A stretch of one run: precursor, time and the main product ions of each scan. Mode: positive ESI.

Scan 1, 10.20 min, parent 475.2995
101.0716 : 361, 111.0450 : 332, 123.0820 : 332, 124.0376 : 354, 166.0828 : 302
170.0320 : 391, 175.0134 : 413, 192.0740 : 280, 195.2088 : 406, 196.1648 : 324
208.0978 : 295, 210.0805 : 2419, 211.0856 : 767, 215.0957 : 406, 223.1261 : 317
234.1083 : 347, 236.0962 : 1010, 251.0469 : 8687, 251.1191 : 310, 252.0488 : 1777
260.1629 : 361, 296.9231 : 553, 307.1095 : 10000, 308.1137 : 3533, 314.9287 : 435
331.2841 : 443, 363.1730 : 8237, 364.1778 : 1733, 390.7482 : 391, 415.3092 : 361
419.2368 : 789, 420.2455 : 420, 473.3426 : 679, 473.4019 : 280, 473.4260 : 641

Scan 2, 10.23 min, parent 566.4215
282.2797 : 261, 286.1804 : 10000, 287.1839 : 1936, 288.1950 : 900, 289.2012 : 252
299.3084 : 259, 304.1903 : 2057, 305.1937 : 238, 310.3127 : 282, 566.4232 : 1038

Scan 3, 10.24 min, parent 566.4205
260.1632 : 304, 282.2803 : 366, 284.1643 : 245, 286.1800 : 10000, 287.1834 : 2041
288.1958 : 895, 290.1193 : 311, 304.1909 : 2010, 305.1954 : 378, 310.3132 : 355
566.4219 : 1406

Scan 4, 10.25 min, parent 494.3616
93.0693 : 272, 95.0865 : 701, 97.0633 : 260, 109.1032 : 550, 113.1332 : 332
124.9982 : 260, 139.0728 : 290, 146.0595 : 278, 155.1055 : 266, 157.0308 : 441
159.0624 : 302, 169.0909 : 308, 197.0889 : 532, 214.1780 : 284, 232.1332 : 10000
232.1947 : 284, 233.1379 : 1788, 240.1409 : 508, 251.0446 : 1009, 258.1510 : 931
260.1614 : 1088, 268.1687 : 4392, 269.1709 : 610, 280.1646 : 363, 286.1756 : 363
288.1902 : 936, 289.1984 : 393, 307.1100 : 761, 363.1684 : 1015, 363.2575 : 272
364.1803 : 701, 419.2325 : 586, 440.2921 : 284, 441.2161 : 490, 442.2157 : 302
492.3850 : 483

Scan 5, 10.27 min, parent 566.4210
260.1645 : 3110, 282.2812 : 610, 284.1664 : 371, 286.1800 : 10000, 287.1834 : 1779
288.1943 : 1049, 290.1227 : 354, 304.1912 : 1862, 305.1963 : 324, 310.3123 : 318
566.4200 : 928

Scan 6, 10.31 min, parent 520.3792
260.1644 : 10000, 261.1679 : 1865, 268.1695 : 2473, 269.1740 : 345, 520.3767 : 212

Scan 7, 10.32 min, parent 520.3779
240.1363 : 313, 260.1636 : 10000, 261.1666 : 1699, 268.1688 : 2255, 269.1721 : 257

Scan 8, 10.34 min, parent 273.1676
159.0680 : 665, 160.0731 : 839, 188.0731 : 1252, 204.0607 : 490, 232.1675 : 436
256.1400 : 414, 273.1683 : 10000

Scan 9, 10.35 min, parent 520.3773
159.0676 : 638, 162.0522 : 206, 183.0687 : 664, 184.0753 : 592, 197.0849 : 363
210.0821 : 261, 240.1376 : 10000, 241.1407 : 1815, 242.1490 : 225, 258.1480 : 4065
259.1489 : 596, 260.1635 : 7744, 261.1667 : 1302, 268.1692 : 1846, 284.1643 : 545
518.4387 : 312, 520.3701 : 411

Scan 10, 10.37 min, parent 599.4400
83.0854 : 452, 134.0576 : 344, 175.0641 : 617, 228.1051 : 394, 244.1334 : 897
259.1701 : 363, 260.1664 : 1266, 261.1683 : 344, 264.1234 : 674, 268.1703 : 980
269.1639 : 7378, 270.1676 : 1151, 286.1766 : 1304, 287.1755 : 2029, 288.1689 : 414
288.1949 : 922, 294.1849 : 1278, 295.1902 : 649, 309.1298 : 356, 313.2719 : 2588
332.1795 : 452, 334.2035 : 350, 339.2944 : 344, 343.2018 : 1641, 343.2406 : 344
344.2070 : 884, 361.2132 : 3657, 362.2209 : 394, 488.2953 : 363, 490.3139 : 414
525.8947 : 801, 529.4221 : 382, 543.9083 : 483, 580.4415 : 369, 597.4689 : 1228
599.4415 : 10000

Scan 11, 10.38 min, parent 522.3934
183.0671 : 577, 184.0746 : 360, 240.1379 : 10000, 241.1411 : 1973, 242.1512 : 202
258.1485 : 3154, 259.1528 : 632, 260.1637 : 1948, 261.1685 : 270, 284.1647 : 378

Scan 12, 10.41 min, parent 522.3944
183.0678 : 462, 184.0750 : 511, 197.0819 : 214, 240.1376 : 10000, 241.1418 : 1851
242.1516 : 430, 258.1486 : 2133, 259.1536 : 403, 260.1639 : 6709, 261.1675 : 909

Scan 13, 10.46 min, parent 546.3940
159.0678 : 337, 184.0742 : 336, 260.1640 : 10000, 261.1688 : 1696, 262.1711 : 256
266.1541 : 205, 268.1696 : 4653, 269.1734 : 978, 284.1648 : 5503, 285.1682 : 1477
286.1793 : 220, 288.1970 : 269

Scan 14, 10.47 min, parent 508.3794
123.0819 : 204, 159.0663 : 231, 246.1490 : 10000, 247.1524 : 1921, 256.1745 : 204
260.1641 : 1215, 261.1700 : 242, 265.1664 : 204, 506.4316 : 281, 508.3817 : 292

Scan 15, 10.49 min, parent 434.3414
93.0710 : 128, 95.0990 : 225, 109.0991 : 143, 143.0736 : 352, 149.1061 : 131
153.0886 : 134, 198.0809 : 115, 237.1094 : 131, 280.1959 : 164, 283.2644 : 115
295.2020 : 115, 313.1406 : 125, 338.2895 : 137, 355.3311 : 146, 418.3141 : 179
419.3236 : 273, 432.2451 : 122, 434.3409 : 10000

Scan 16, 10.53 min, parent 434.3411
93.0708 : 432, 98.9867 : 392, 122.0675 : 402, 127.0784 : 421, 137.0932 : 451
143.0714 : 1245, 150.0648 : 559, 198.0780 : 588, 200.1075 : 1471, 203.1781 : 490
417.2901 : 461, 418.3117 : 706, 419.4283 : 627, 434.3412 : 10000

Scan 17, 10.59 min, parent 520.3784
159.0665 : 298, 240.1388 : 202, 242.1546 : 1460, 258.1495 : 10000, 259.1526 : 2133
260.1634 : 900

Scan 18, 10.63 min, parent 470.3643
159.0687 : 413, 162.0619 : 246, 218.1173 : 216, 232.1331 : 6445, 233.1367 : 1388
260.1646 : 10000, 261.1689 : 2030, 262.1774 : 206, 372.2962 : 210, 468.4192 : 275

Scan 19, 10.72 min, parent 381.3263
123.0781 : 298, 127.1510 : 305, 158.0816 : 617, 171.0918 : 1304, 183.0976 : 298
185.1097 : 506, 211.1285 : 451, 264.0875 : 277, 381.3245 : 10000

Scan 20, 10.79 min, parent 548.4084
286.1791 : 10000, 287.1830 : 2021, 288.1880 : 366, 548.4117 : 222

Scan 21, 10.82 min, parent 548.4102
162.0568 : 482, 260.1636 : 4207, 261.1669 : 856, 268.1693 : 344, 284.1670 : 328
286.1799 : 10000, 287.1829 : 2001, 288.1949 : 3076, 289.2015 : 629, 314.2105 : 268
327.2265 : 220, 548.4128 : 312

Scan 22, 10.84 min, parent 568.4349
264.2676 : 2096, 265.2709 : 498, 282.2781 : 409, 286.1791 : 10000, 287.1825 : 2014
304.1902 : 1500, 305.1936 : 312, 568.4351 : 1420

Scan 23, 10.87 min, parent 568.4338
264.2669 : 2380, 265.2719 : 486, 282.2773 : 390, 286.1782 : 10000, 287.1819 : 2142
304.1892 : 2556, 305.1909 : 235, 548.5442 : 228, 568.4302 : 1747

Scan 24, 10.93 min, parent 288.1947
129.0519 : 247, 133.0475 : 252, 146.0607 : 271, 147.0643 : 194, 159.0751 : 363
174.0557 : 397, 175.0627 : 2078, 176.0668 : 925, 177.0696 : 431, 185.0795 : 189
186.0573 : 446, 187.0564 : 499, 188.0694 : 1109, 189.0789 : 417, 200.1081 : 194
202.0861 : 257, 204.0942 : 184, 243.1170 : 203, 286.1782 : 257, 288.1934 : 10000

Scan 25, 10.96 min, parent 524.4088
183.0690 : 316, 184.0758 : 514, 197.0826 : 328, 258.1500 : 687, 260.1634 : 1185
261.1690 : 269, 268.1687 : 10000, 269.1720 : 2134, 270.1828 : 2316, 271.1894 : 328
522.5956 : 296

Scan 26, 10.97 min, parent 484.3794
93.0690 : 251, 103.0575 : 227, 159.0666 : 321, 218.1182 : 588, 232.1328 : 282
246.1479 : 6499, 247.1521 : 1356, 248.1592 : 306, 260.1636 : 10000, 261.1671 : 2209
262.1702 : 341, 274.1783 : 290, 274.2817 : 219

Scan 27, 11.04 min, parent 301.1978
91.0541 : 594, 105.0328 : 594, 117.0770 : 1000, 140.1051 : 554, 157.0838 : 594
179.1017 : 676, 255.1498 : 527, 256.1582 : 568, 299.1909 : 527, 301.1993 : 10000

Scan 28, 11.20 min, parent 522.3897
159.0655 : 255, 172.0724 : 380, 185.0791 : 223, 186.0893 : 216, 198.0907 : 282
258.1477 : 10000, 259.1523 : 2114, 260.1636 : 3010, 284.1640 : 1312, 286.1833 : 229
520.2696 : 272

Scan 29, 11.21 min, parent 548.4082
268.1698 : 332, 284.1621 : 688, 285.1714 : 294, 286.1785 : 10000, 287.1819 : 1954
288.1900 : 473, 294.1819 : 545, 296.1992 : 247, 548.4023 : 484

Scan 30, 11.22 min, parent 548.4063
162.0518 : 220, 284.1620 : 889, 285.1665 : 209, 286.1780 : 10000, 287.1825 : 2255
288.1855 : 344, 548.4071 : 309

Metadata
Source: Pseudomonas aeruginosa
MS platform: impact
Medium: Winstanley artificial sputum medium
Setting: static 24-well plate, 37 C
Time: 72 h
Strain: PAO1
Porcine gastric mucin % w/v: 0.5
Title: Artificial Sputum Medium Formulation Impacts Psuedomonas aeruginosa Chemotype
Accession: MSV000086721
